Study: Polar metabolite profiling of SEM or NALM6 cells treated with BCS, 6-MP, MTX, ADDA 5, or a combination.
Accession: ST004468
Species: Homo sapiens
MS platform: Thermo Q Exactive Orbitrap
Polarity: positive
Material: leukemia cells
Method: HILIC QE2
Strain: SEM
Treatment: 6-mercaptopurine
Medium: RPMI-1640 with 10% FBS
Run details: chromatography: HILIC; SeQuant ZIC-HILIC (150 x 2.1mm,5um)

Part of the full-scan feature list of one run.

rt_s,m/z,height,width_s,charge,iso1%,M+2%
1131,834.284,2.5e5,19,-,-,-
1131,250.948,2.5e5,22,-,-,-
1131,462.877,2.4e5,13,-,-,-
1131,425.287,2.0e5,38,-,-,-
1131,80.085,1.7e5,12,-,-,-
1131,79.647,1.3e5,9,-,-,-
1133,645.810,1.0e6,22,-,-,-
1133,398.884,6.7e5,23,-,-,-
1133,169.980,3.7e5,32,-,-,-
1133,994.701,2.4e5,7,-,-,-
1133,104.008,2.3e5,23,-,-,-
1133,315.936,2.1e5,31,-,-,-
1133,657.303,2.0e5,16,-,-,-
1133,923.683,1.8e5,19,-,-,-
1133,77.640,1.4e5,19,-,-,-
1134,403.885,5.9e5,22,-,-,-
1134,84.964,4.7e5,10,-,-,-
1134,593.832,4.7e5,28,-,-,-
1134,908.745,2.9e5,23,-,-,-
1134,739.312,2.6e5,13,-,-,-
1134,455.864,1.1e5,7,-,-,-
1135,731.751,4.2e5,25,-,-,-
1135,170.950,3.5e5,33,-,-,-
1135,209.973,1.0e5,10,-,-,-
1137,340.898,4.1e5,9,-,-,-
1137,214.090,2.5e5,69,-,-,-
1137,306.263,2.0e5,68,-,-,-
1137,234.077,1.8e5,21,-,-,-
1137,949.265,1.6e5,9,-,-,-
1137,89.107,1.5e5,16,-,-,-
1137,172.141,1.5e5,68,-,-,-
1138,129.139,4.7e5,237,-,-,-
1140,420.331,2.1e5,16,-,-,-
1140,191.164,1.5e5,64,-,-,-
1140,123.055,1.4e5,69,-,-,-
1140,226.936,1.4e5,19,-,-,-
1141,133.079,1.7e5,65,-,-,-
1141,111.055,1.6e5,69,-,-,-
1141,74.060,1.1e5,67,-,-,-
1141,374.857,8.7e4,12,-,-,-
